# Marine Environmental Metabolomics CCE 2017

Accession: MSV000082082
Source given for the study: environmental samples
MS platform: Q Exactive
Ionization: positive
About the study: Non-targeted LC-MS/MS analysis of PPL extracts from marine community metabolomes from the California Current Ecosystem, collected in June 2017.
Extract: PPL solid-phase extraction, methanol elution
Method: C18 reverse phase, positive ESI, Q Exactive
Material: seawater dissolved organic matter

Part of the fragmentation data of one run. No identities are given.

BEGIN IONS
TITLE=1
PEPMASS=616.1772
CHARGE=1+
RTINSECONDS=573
147.042 1
148.083 2
206.842 2
349.406 2
498.152 11
557.165 45
616.178 100
END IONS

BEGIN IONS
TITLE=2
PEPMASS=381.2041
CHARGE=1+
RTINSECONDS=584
79.040 1
122.033 2
129.048 20
131.028 2
145.043 24
177.088 11
227.105 8
261.145 2
326.887 1
347.220 2
347.289 3
353.208 11
363.320 10
365.298 3
381.204 100
END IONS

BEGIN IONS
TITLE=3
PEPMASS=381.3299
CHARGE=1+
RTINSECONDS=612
95.016 1
113.016 1
129.048 14
131.027 2
145.043 21
147.022 1
345.277 1
347.287 2
363.319 8
365.297 4
381.330 100
END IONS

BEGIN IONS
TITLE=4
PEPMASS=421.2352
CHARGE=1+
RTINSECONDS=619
80.948 24
81.070 4
90.977 28
126.022 8
158.964 9
160.809 3
190.973 4
216.923 16
226.951 7
303.171 4
334.314 4
363.204 4
421.236 100
END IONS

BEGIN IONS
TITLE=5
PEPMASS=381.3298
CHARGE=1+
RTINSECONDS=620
95.016 1
113.016 2
129.048 14
131.027 1
145.043 17
147.022 2
345.274 1
347.288 2
363.319 6
365.297 5
381.330 100
END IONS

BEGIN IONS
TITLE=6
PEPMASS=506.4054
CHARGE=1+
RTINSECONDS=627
86.097 3
104.107 100
132.102 18
506.405 88
END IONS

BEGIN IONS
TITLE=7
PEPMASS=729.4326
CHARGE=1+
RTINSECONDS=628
133.027 4
149.094 20
177.089 23
184.073 7
191.104 14
192.113 15
248.139 4
259.131 7
261.146 14
273.146 77
274.154 34
302.149 42
339.194 6
353.208 4
367.188 4
382.212 75
669.416 4
729.435 100
END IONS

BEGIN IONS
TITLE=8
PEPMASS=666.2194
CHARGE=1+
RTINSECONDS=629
503.172 31
505.148 24
519.168 64
520.175 73
521.182 29
531.167 18
532.176 20
534.152 36
535.197 69
547.163 24
549.176 100
557.147 36
575.158 29
579.189 43
589.172 16
607.183 25
625.196 21
643.204 44
END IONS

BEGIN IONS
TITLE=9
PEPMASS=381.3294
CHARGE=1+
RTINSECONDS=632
93.070 1
95.016 1
105.070 1
107.086 1
109.101 1
113.017 1
119.086 1
129.048 13
131.027 3
135.080 1
145.043 18
145.101 1
147.022 2
159.118 1
347.288 3
363.319 6
365.299 4
381.330 100
END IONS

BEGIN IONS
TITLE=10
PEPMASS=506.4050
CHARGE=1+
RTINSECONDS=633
86.096 2
104.107 100
132.102 15
506.405 95
END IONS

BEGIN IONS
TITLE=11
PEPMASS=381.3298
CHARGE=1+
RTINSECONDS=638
113.017 1
129.048 13
131.027 3
145.043 21
147.022 1
345.272 1
347.288 3
363.319 7
365.299 4
381.330 100
END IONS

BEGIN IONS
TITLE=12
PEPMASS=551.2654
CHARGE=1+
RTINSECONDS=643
84.107 2
94.005 1
100.039 2
127.037 2
158.867 2
184.074 3
478.199 3
479.247 4
507.243 13
522.261 2
523.269 4
533.265 2
551.261 100
END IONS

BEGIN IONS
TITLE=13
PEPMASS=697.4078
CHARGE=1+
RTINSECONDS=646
122.034 2
134.070 10
177.089 15
192.113 2
261.146 5
273.146 34
274.153 4
287.125 2
287.162 2
302.147 9
339.192 2
353.210 8
382.212 14
383.221 2
483.288 7
543.309 12
637.384 10
697.407 100
END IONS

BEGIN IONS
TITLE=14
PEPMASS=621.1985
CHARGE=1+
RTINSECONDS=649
445.202 17
446.211 6
459.182 5
472.192 14
473.196 17
474.204 71
488.183 14
489.191 19
490.199 17
499.172 34
500.181 22
501.193 11
517.188 17
534.189 62
549.213 7
563.348 41
593.203 16
621.196 100
END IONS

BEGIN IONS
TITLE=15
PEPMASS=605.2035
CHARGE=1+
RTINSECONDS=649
81.069 2
139.143 2
233.183 2
471.180 5
472.189 4
473.193 5
484.188 3
486.166 4
500.183 35
501.190 32
527.174 4
528.179 2
529.187 63
531.166 4
545.178 3
605.203 100
END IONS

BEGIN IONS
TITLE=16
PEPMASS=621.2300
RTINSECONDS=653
457.206 2
474.202 5
485.231 6
489.228 6
498.198 2
499.179 2
515.239 7
516.214 10
520.214 1
543.205 6
544.211 23
548.203 12
559.233 18
561.213 2
563.350 9
577.279 6
603.224 3
621.236 100
END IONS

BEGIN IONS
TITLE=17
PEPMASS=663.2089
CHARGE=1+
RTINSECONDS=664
457.203 8
473.199 7
481.168 4
483.183 8
487.213 9
501.192 4
509.161 11
515.208 19
516.216 71
517.190 7
531.205 18
532.209 20
541.187 19
542.195 16
559.201 9
576.201 74
603.187 12
663.209 100
END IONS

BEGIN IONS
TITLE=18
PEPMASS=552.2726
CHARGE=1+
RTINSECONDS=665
407.188 1
423.217 1
436.223 1
437.233 5
451.249 3
461.231 1
462.235 2
464.215 1
479.245 19
481.223 3
495.239 3
523.234 14
524.278 1
534.258 7
537.251 2
552.272 100
END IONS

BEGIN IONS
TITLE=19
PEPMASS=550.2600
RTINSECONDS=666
406.211 1
407.223 2
421.237 5
422.243 4
434.202 3
435.216 5
449.234 4
450.229 1
462.198 3
463.212 8
477.226 14
478.229 2
494.263 5
521.263 3
522.259 15
532.243 2
535.234 3
550.254 100
END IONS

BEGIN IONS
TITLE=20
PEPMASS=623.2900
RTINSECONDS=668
433.237 4
474.242 3
477.229 23
491.206 50
492.253 8
501.229 11
502.239 6
519.239 7
521.217 5
524.240 3
533.254 3
536.242 100
551.268 8
561.251 22
563.226 13
564.238 3
579.260 8
595.253 2
END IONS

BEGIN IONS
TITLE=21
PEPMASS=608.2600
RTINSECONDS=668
420.231 7
447.216 4
452.221 9
460.225 6
462.206 4
475.212 43
476.220 11
477.219 10
488.221 6
492.255 6
502.237 9
503.244 100
521.259 30
535.233 5
536.242 12
548.241 39
549.250 64
608.262 38
END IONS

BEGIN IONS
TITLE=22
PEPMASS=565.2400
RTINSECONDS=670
281.295 7
282.279 23
299.305 5
309.326 6
310.310 22
327.336 4
434.243 3
475.253 6
478.232 3
492.248 3
493.260 14
519.241 3
520.242 3
521.255 21
535.273 4
537.250 18
547.232 4
565.242 100
END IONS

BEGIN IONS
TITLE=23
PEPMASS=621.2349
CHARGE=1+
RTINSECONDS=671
445.246 9
459.216 9
472.227 7
473.232 17
474.240 61
475.211 5
488.216 6
489.227 16
490.235 17
499.212 18
500.219 13
517.222 7
519.203 3
529.332 5
534.224 53
561.213 9
577.244 4
621.233 100
END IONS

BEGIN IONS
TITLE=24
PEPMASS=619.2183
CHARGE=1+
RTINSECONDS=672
443.222 12
457.203 16
470.212 5
471.218 19
472.226 81
473.198 8
483.182 4
486.207 5
487.213 25
488.221 30
497.197 29
498.205 19
515.207 14
532.210 79
557.219 5
559.198 12
575.228 6
619.219 100
END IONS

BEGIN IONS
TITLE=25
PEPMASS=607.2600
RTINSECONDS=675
111.938 1
347.784 1
457.238 2
474.242 3
475.209 10
483.219 6
487.213 5
492.248 1
501.230 10
502.238 6
503.240 2
513.227 2
529.225 12
531.231 3
539.207 2
547.235 11
589.246 20
607.256 100
END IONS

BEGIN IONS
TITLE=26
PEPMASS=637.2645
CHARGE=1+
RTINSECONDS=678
161.829 5
323.672 6
459.217 21
485.234 31
503.240 36
515.243 30
522.290 6
531.239 76
559.234 34
561.220 7
591.260 88
609.269 6
637.267 100
END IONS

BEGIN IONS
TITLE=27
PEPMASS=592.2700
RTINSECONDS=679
433.240 2
459.218 37
460.224 12
461.233 5
473.234 2
487.252 1
491.246 3
492.254 3
504.251 4
505.226 2
517.223 2
519.239 9
520.245 2
532.246 7
533.255 29
560.246 3
577.244 3
592.268 100
END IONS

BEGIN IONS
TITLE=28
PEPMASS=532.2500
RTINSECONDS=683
458.248 2
459.258 4
461.192 12
473.234 2
475.210 15
476.219 48
485.194 7
486.248 3
487.250 10
489.229 6
499.213 42
503.247 3
504.252 21
513.229 4
514.236 100
515.244 13
517.225 2
532.246 92
END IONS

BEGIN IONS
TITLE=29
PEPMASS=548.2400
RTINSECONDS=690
419.223 3
447.218 19
459.212 3
474.244 10
475.213 100
476.221 5
487.213 5
488.222 3
489.229 4
492.249 3
502.236 25
503.242 3
504.247 4
530.232 4
548.241 50
END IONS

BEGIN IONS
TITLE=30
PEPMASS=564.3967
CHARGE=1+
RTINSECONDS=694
105.070 60
107.086 48
119.086 100
121.101 58
131.086 73
143.086 70
145.101 67
157.102 97
171.117 50
183.117 68
191.143 46
207.117 62
209.132 51
223.148 48
249.164 92
261.163 51
263.180 51
273.163 49
END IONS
